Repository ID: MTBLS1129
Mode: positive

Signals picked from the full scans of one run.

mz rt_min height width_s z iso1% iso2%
218.151 4.50 6.6e3 2 - - -
192.138 4.51 3.6e3 3 - - -
316.052 4.51 1.7e4 1 - - -
188.918 4.51 1.7e4 1 - - -
318.877 4.51 1.5e4 1 - - -
231.907 4.51 1.1e4 162 - - -
100.111 4.51 6.2e3 3 - - -
229.142 4.51 5.0e3 2 - - -
290.945 4.52 4.4e3 74 - - -
353.144 4.52 3.8e3 3 - - -
627.537 4.53 3.4e3 4 - - -
181.121 4.54 4.6e3 3 - - -
261.110 4.54 5.6e3 14 - - -
236.999 4.55 5.8e3 3 - - -
552.265 4.56 3.4e3 2 - - -
557.219 4.56 9.4e3 3 1 28 -
255.010 4.56 3.6e3 4 - - -
218.148 4.57 6.5e3 5 - - -
225.911 4.57 3.4e3 3 - - -
272.933 4.58 9.6e3 16 - - -
218.151 4.59 6.7e3 8 - - -
287.170 4.59 7.8e3 3 - - -
236.999 4.59 5.9e3 2 - - -
259.091 4.59 3.5e3 2 - - -
282.903 4.60 4.3e3 17 - - -
272.936 4.61 8.7e3 1 - - -
255.942 4.61 1.2e4 2 - - -
208.943 4.61 7.2e3 178 - - -
126.990 4.61 6.2e3 29 - - -
316.248 4.61 4.3e3 2 - - -
301.073 4.62 5.8e3 55 - - -
367.134 4.62 6.8e3 3 - - -
250.177 4.64 1.3e4 6 1 17 -
255.945 4.65 1.3e4 2 - - -
362.191 4.68 3.5e3 2 - - -
141.982 4.68 5.0e3 4 - - -
218.974 4.68 4.0e3 6 - - -
421.254 4.68 3.9e3 3 - - -
90.506 4.69 5.0e3 8 - - -
126.989 4.69 5.7e3 2 - - -
271.188 4.70 1.2e4 3 - - -
365.168 4.70 3.7e3 3 - - -
219.897 4.71 4.5e3 90 - - -
758.569 4.71 4.2e3 24 - - -
273.955 4.71 3.6e3 2 - - -
126.993 4.72 5.8e3 2 - - -
223.063 4.72 4.2e3 3 - - -
292.150 4.73 2.2e4 3 1 14 -
90.526 4.73 4.5e3 3 - - -
583.255 4.73 4.4e3 3 - - -
255.942 4.74 1.3e4 5 - - -
236.999 4.74 6.3e3 12 - - -
225.911 4.75 3.5e3 13 - - -
158.961 4.75 1.2e4 190 - - -
167.549 4.75 4.7e3 47 - - -
760.580 4.75 4.7e3 14 - - -
156.041 4.76 1.1e4 286 - - -
282.907 4.76 4.4e3 3 - - -
261.107 4.76 4.0e3 3 - - -
176.554 4.76 3.7e3 31 - - -
215.092 4.77 6.0e3 105 - - -
147.035 4.77 5.4e3 48 - - -
261.110 4.78 3.8e3 4 - - -
206.188 4.78 3.5e3 3 - - -
56.966 4.79 3.9e3 246 - - -
255.942 4.80 1.3e4 3 - - -
282.903 4.80 4.3e3 2 - - -
176.552 4.81 3.6e3 5 - - -
282.907 4.82 4.6e3 2 - - -
126.989 4.83 5.7e3 3 - - -
129.979 4.83 4.8e3 235 - - -
353.154 4.83 8.7e3 3 - - -
128.951 4.86 1.8e4 269 - - -
309.131 4.86 2.3e4 3 1 14 -
365.274 4.86 6.7e3 3 - - -
255.157 4.86 4.5e3 3 - - -
255.153 4.87 4.6e3 3 - - -
343.290 4.87 3.7e3 3 - - -
126.996 4.88 5.6e3 2 - - -
282.907 4.88 4.6e3 3 - - -
273.951 4.89 3.8e3 9 - - -
350.139 4.89 4.5e3 3 - - -
290.941 4.90 3.9e3 3 - - -
171.138 4.90 4.0e3 3 - - -
272.933 4.92 1.1e4 24 - - -
318.299 4.92 4.3e3 3 - - -
256.954 4.93 4.0e3 29 - - -
255.942 4.93 1.4e4 9 - - -
90.506 4.93 6.0e3 15 - - -
344.219 4.97 4.5e3 3 - - -
760.580 4.97 4.2e3 12 - - -
255.010 4.97 3.9e3 15 - - -
288.287 4.97 1.0e4 3 1 21 -
245.077 4.98 7.7e3 3 - - -
149.024 4.98 4.0e3 2 - - -
385.305 4.98 6.0e3 3 - - -
225.911 4.99 3.9e3 8 - - -
126.994 5.00 6.1e3 3 - - -
218.151 5.00 6.7e3 21 - - -
188.918 5.01 1.4e4 2 - - -
318.876 5.01 1.4e4 1 - - -
316.051 5.01 1.4e4 2 - - -
101.949 5.01 1.2e4 7 - - -
273.954 5.01 8.2e3 12 - - -
100.110 5.01 5.5e3 1 - - -
229.141 5.01 4.5e3 15 - - -
361.866 5.01 4.2e3 2 - - -
167.012 5.02 1.9e4 126 - - -
255.945 5.02 1.5e4 3 - - -
272.257 5.02 1.1e4 2 - - -
414.300 5.02 1.1e4 3 1 28 -
239.966 5.02 1.0e4 72 - - -
154.004 5.02 3.6e3 101 - - -
167.547 5.03 4.6e3 7 - - -
144.981 5.03 5.1e3 51 - - -
282.903 5.05 4.2e3 2 - - -
256.958 5.05 4.1e3 6 - - -
218.974 5.05 3.5e3 5 - - -
236.999 5.05 5.8e3 9 - - -
255.942 5.06 1.3e4 5 - - -
274.273 5.06 3.4e3 2 - - -
112.978 5.07 1.7e4 239 - - -
168.024 5.08 4.6e3 63 - - -
443.231 5.08 4.8e3 3 - - -
289.289 5.09 6.5e3 2 - - -
491.229 5.11 1.9e4 2 1 23 51
535.203 5.11 1.1e4 3 1 25 107
215.158 5.11 2.4e4 3 - - -
318.108 5.11 9.0e3 2 1 18 45
282.903 5.12 4.4e3 4 - - -
255.945 5.13 1.4e4 12 - - -
254.249 5.13 1.2e4 3 - - -
214.252 5.15 1.2e4 3 - - -
348.989 5.16 7.4e3 4 - - -
350.987 5.16 7.4e3 4 - - -
329.004 5.16 4.2e3 4 - - -
218.148 5.17 5.7e3 3 - - -
327.005 5.17 4.0e3 4 - - -
251.000 5.17 3.7e3 4 - - -
218.151 5.18 6.0e3 11 - - -
256.299 5.18 7.7e3 2 - - -
327.176 5.19 4.6e3 3 - - -
288.291 5.19 3.8e3 3 - - -
419.247 5.19 4.6e3 3 - - -
289.104 5.20 3.6e3 2 - - -
165.047 5.21 6.4e3 54 - - -
255.942 5.21 1.3e4 3 - - -
344.278 5.22 1.1e4 2 1 20 -
282.903 5.23 4.9e3 9 - - -
627.529 5.24 3.6e3 21 - - -
218.974 5.26 3.6e3 9 - - -
839.261 5.27 3.5e3 3 - - -
839.460 5.27 3.4e3 3 - - -
238.216 5.28 7.3e3 2 - - -
839.664 5.28 4.2e3 3 - - -
255.942 5.29 1.2e4 4 - - -
282.907 5.29 4.6e3 8 - - -
126.989 5.29 5.6e3 4 - - -
369.349 5.29 4.0e3 6 - - -
280.263 5.32 1.4e4 3 - - -
237.002 5.32 5.2e3 2 - - -
174.127 5.32 1.3e4 3 1 16 -
324.235 5.33 1.4e4 3 1 23 -
229.139 5.34 4.1e3 7 - - -
168.029 5.35 7.6e3 6 - - -
301.131 5.35 6.4e3 2 - - -
255.945 5.37 1.3e4 8 - - -
255.942 5.38 1.3e4 10 - - -
272.936 5.38 9.5e3 3 - - -
144.982 5.38 5.8e3 16 - - -
273.955 5.38 3.4e3 8 - - -
125.085 5.39 3.6e3 18 - - -
218.148 5.39 5.7e3 2 - - -
126.993 5.40 5.9e3 4 - - -
301.075 5.40 4.1e3 3 - - -
237.002 5.41 5.1e3 3 - - -
225.911 5.41 4.4e3 35 - - -
437.193 5.41 2.4e4 3 1 23 6
215.092 5.41 5.9e3 18 - - -
218.151 5.41 5.5e3 2 - - -
514.314 5.41 3.6e3 4 1 31 -
415.209 5.42 8.7e3 4 1 25 -
453.168 5.42 7.6e3 4 1 30 -
268.261 5.42 4.4e3 3 - - -
268.264 5.43 3.9e3 3 - - -
346.197 5.44 2.0e4 3 1 19 -
159.077 5.45 8.0e3 3 - - -
325.140 5.45 7.8e3 3 - - -
307.128 5.45 7.3e3 2 1 17 -
482.322 5.45 5.9e3 3 1 26 -
521.216 5.45 4.1e3 3 - - -
73.532 5.46 5.4e3 172 - - -
288.197 5.47 5.0e3 3 - - -
282.903 5.47 4.1e3 3 - - -
395.323 5.47 3.7e3 3 - - -
370.294 5.47 7.8e3 3 - - -
168.025 5.47 6.0e3 32 - - -
301.131 5.47 5.7e3 2 - - -
147.035 5.47 5.3e3 19 - - -
337.234 5.49 6.2e3 6 1 19 -
215.092 5.49 5.7e3 15 - - -
293.208 5.50 7.2e3 6 1 23 -
468.307 5.50 3.8e3 3 - - -
457.229 5.51 1.1e4 3 1 26 -
217.104 5.51 3.7e3 14 - - -
88.950 5.51 2.2e4 2 - - -
188.918 5.51 1.7e4 2 - - -
318.877 5.51 1.4e4 1 - - -
316.049 5.51 1.0e4 3 - - -
273.953 5.51 5.2e3 24 - - -
77.037 5.51 4.6e3 1 - - -
255.945 5.52 1.4e4 21 - - -
539.209 5.52 1.2e4 3 1 30 -
218.151 5.52 5.4e3 11 1 16 -
167.550 5.52 4.8e3 104 - - -
627.528 5.52 4.2e3 4 - - -
176.554 5.52 4.0e3 47 - - -
256.954 5.52 3.9e3 9 - - -
258.278 5.52 5.8e3 3 - - -
531.263 5.53 6.7e3 3 1 34 -
282.903 5.53 4.4e3 3 - - -
627.531 5.54 4.9e3 17 - - -
125.083 5.54 3.7e3 3 - - -
459.377 5.54 8.2e3 3 - - -
272.200 5.55 8.3e3 3 - - -
257.975 5.55 3.6e3 16 - - -
272.936 5.56 8.9e3 3 - - -
126.991 5.56 5.9e3 15 - - -
229.139 5.56 4.3e3 3 - - -
288.200 5.57 6.5e3 3 - - -
288.197 5.58 6.3e3 3 - - -
455.385 5.58 1.2e4 3 1 26 -
217.104 5.58 3.7e3 5 - - -
239.966 5.60 1.1e4 41 - - -
426.263 5.60 3.5e3 3 - - -
282.277 5.61 7.0e3 3 1 23 -
382.316 5.61 1.5e4 3 1 20 -
175.132 5.61 8.0e3 3 - - -
149.058 5.62 4.2e3 2 - - -
321.131 5.62 4.2e3 3 - - -
104.107 5.62 1.2e4 5 - - -
396.312 5.62 7.1e3 3 - - -
490.290 5.62 3.9e3 3 1 25 -
263.201 5.64 2.2e4 3 1 19 -
272.933 5.64 9.0e3 7 - - -
125.085 5.64 3.9e3 6 - - -
350.252 5.64 6.2e3 5 1 28 -
500.274 5.66 6.4e3 3 1 33 -
518.323 5.67 4.4e3 3 1 32 -
758.566 5.67 4.2e3 38 - - -
282.903 5.68 4.6e3 9 - - -
384.298 5.68 3.5e3 3 - - -
542.324 5.68 7.8e3 3 1 34 -
237.002 5.68 5.4e3 2 - - -
126.989 5.69 5.9e3 10 - - -
325.196 5.69 5.3e3 5 - - -
290.945 5.69 3.7e3 31 - - -
266.641 5.69 3.7e3 3 - - -
225.911 5.70 4.4e3 4 - - -
252.269 5.71 7.4e3 3 - - -
241.178 5.71 4.2e3 3 - - -
266.284 5.71 4.0e3 3 - - -
322.271 5.71 1.6e4 3 1 20 -
284.292 5.71 1.2e4 2 - - -
255.942 5.72 1.2e4 3 - - -
272.933 5.72 8.8e3 19 - - -
256.954 5.73 4.1e3 20 - - -
167.011 5.73 1.5e4 2 - - -
441.205 5.73 4.2e3 7 - - -
149.059 5.74 6.8e3 3 - - -
215.089 5.74 5.0e3 2 - - -
125.083 5.74 4.4e3 7 - - -
441.212 5.74 4.2e3 3 1 24 -
625.243 5.74 3.7e3 3 1 35 -
627.532 5.74 3.7e3 16 - - -
229.139 5.75 4.4e3 17 - - -
417.338 5.75 4.0e3 2 - - -
445.343 5.75 4.6e3 3 1 30 -
147.037 5.75 4.3e3 5 - - -
445.335 5.76 4.8e3 3 1 29 -
242.285 5.76 8.8e3 4 1 20 -
374.319 5.76 4.5e3 2 - - -
217.104 5.77 4.2e3 4 - - -
245.615 5.77 3.9e3 3 - - -
447.181 5.78 3.8e3 3 - - -
125.081 5.79 4.3e3 2 - - -
266.641 5.80 2.3e4 5 - - -
516.305 5.80 6.9e3 5 1 34 -
578.277 5.80 5.1e3 4 1 31 -
258.278 5.80 1.0e4 3 - - -
232.927 5.80 7.4e3 14 - - -
267.139 5.80 6.1e3 2 - - -
304.300 5.81 1.8e4 3 1 23 -
282.903 5.82 4.3e3 6 - - -
255.945 5.82 1.2e4 9 - - -
255.193 5.83 2.3e4 3 - - -
482.324 5.83 3.5e3 2 - - -
256.299 5.83 5.8e3 3 - - -
277.236 5.84 5.9e3 3 - - -
218.151 5.84 5.1e3 10 - - -
322.294 5.84 4.3e3 3 1 23 35
217.104 5.84 4.0e3 7 - - -
321.261 5.85 1.5e4 2 - - -
325.198 5.85 1.2e4 3 1 15 -
284.292 5.85 8.3e3 3 1 21 -
330.300 5.85 6.1e3 3 - - -
215.093 5.85 6.1e3 68 - - -
265.216 5.85 5.3e3 3 - - -
511.156 5.86 1.8e4 3 - - -
527.130 5.86 1.2e4 3 - - -
366.317 5.86 4.4e3 3 - - -
284.295 5.86 8.2e3 3 - - -
415.353 5.87 1.3e4 3 1 23 -
437.187 5.87 3.4e3 8 - - -
337.273 5.88 5.8e3 3 - - -
478.292 5.88 9.8e3 3 1 27 -
236.999 5.88 4.8e3 4 - - -
385.277 5.88 3.6e3 4 - - -
354.283 5.89 4.0e3 11 - - -
282.907 5.90 4.1e3 4 - - -
279.647 5.90 1.3e4 3 - - -
361.274 5.90 1.1e4 3 1 26 -
524.267 5.90 3.6e3 3 - - -
255.942 5.91 1.1e4 3 - - -
542.321 5.91 4.8e3 3 - - -
270.625 5.91 4.4e3 3 - - -
232.930 5.91 6.4e3 3 - - -
126.991 5.91 5.6e3 34 - - -
442.350 5.92 9.6e3 3 1 28 -
291.650 5.92 8.4e3 4 - - -
291.646 5.92 7.7e3 4 2 42 -
291.196 5.92 6.6e3 4 - - -
217.107 5.92 4.5e3 4 - - -
237.002 5.95 5.0e3 2 - - -
282.903 5.95 4.3e3 9 - - -
521.197 5.96 4.8e3 3 1 31 -
548.272 5.96 4.6e3 3 1 30 -
218.148 5.96 4.3e3 2 - - -
790.556 5.96 3.6e3 8 - - -
225.914 5.97 4.1e3 3 - - -
548.278 5.97 4.3e3 3 1 33 -
627.536 5.97 3.5e3 5 1 47 -
570.278 5.98 3.7e3 2 1 33 -
303.647 5.98 1.2e4 4 2 32 -
590.321 5.98 4.5e3 2 1 32 -
217.104 5.98 4.3e3 4 - - -
457.396 5.99 1.1e4 3 1 26 -
337.272 5.99 6.3e3 4 - - -
460.279 5.99 6.1e3 3 1 31 -
473.198 5.99 1.3e4 3 1 25 -
479.186 5.99 1.3e4 3 - - -
497.196 5.99 1.3e4 3 1 21 -
270.625 5.99 1.2e4 3 - - -
500.272 5.99 9.7e3 4 1 25 -
540.239 5.99 8.1e3 3 1 25 -
516.239 5.99 7.8e3 3 1 24 -
455.185 5.99 4.1e3 4 - - -
524.274 6.00 1.1e4 4 1 30 -
484.283 6.00 5.9e3 3 - - -
361.272 6.00 4.7e3 4 1 31 -
590.314 6.01 4.1e3 4 1 35 -
241.976 6.01 1.6e4 3 - - -
318.876 6.01 1.3e4 2 - - -
151.035 6.01 9.5e3 120 - - -
273.954 6.01 6.8e3 2 - - -
319.189 6.01 6.3e3 2 - - -
100.111 6.01 5.8e3 1 - - -
77.037 6.01 5.3e3 1 - - -
168.025 6.01 4.8e3 17 - - -
216.949 6.01 3.9e3 16 - - -
566.322 6.02 2.0e4 3 1 26 -
292.146 6.02 1.3e4 3 - - -
544.576 6.02 4.9e3 2 - - -
313.634 6.02 4.6e3 4 - - -
333.625 6.02 4.5e3 4 2 41 -
283.657 6.02 4.2e3 4 - - -
483.241 6.02 3.9e3 3 - - -
558.294 6.02 3.8e3 3 - - -
627.291 6.02 3.4e3 3 - - -
604.290 6.02 2.2e4 3 1 31 6
271.660 6.02 1.0e4 3 2 52 -
628.292 6.02 7.2e3 3 1 35 -
621.286 6.02 6.8e3 3 1 32 -
327.077 6.02 6.0e3 4 1 18 -
231.910 6.02 5.9e3 3 - - -
603.291 6.02 5.5e3 5 - - -
539.315 6.02 3.7e3 2 2 62 -
321.623 6.03 1.1e4 4 2 43 -
472.338 6.03 5.7e3 3 1 33 -
436.281 6.04 5.0e3 5 - - -
528.305 6.04 4.0e3 2 1 27 -
436.288 6.06 4.7e3 3 - - -
330.337 6.06 1.4e4 3 1 21 -
272.936 6.06 7.9e3 5 - - -
236.999 6.07 4.8e3 8 - - -
256.958 6.07 3.4e3 10 - - -
386.325 6.08 9.0e3 3 1 25 -
282.903 6.08 4.0e3 3 - - -
448.342 6.09 1.3e4 3 1 26 -
255.945 6.10 1.1e4 6 - - -
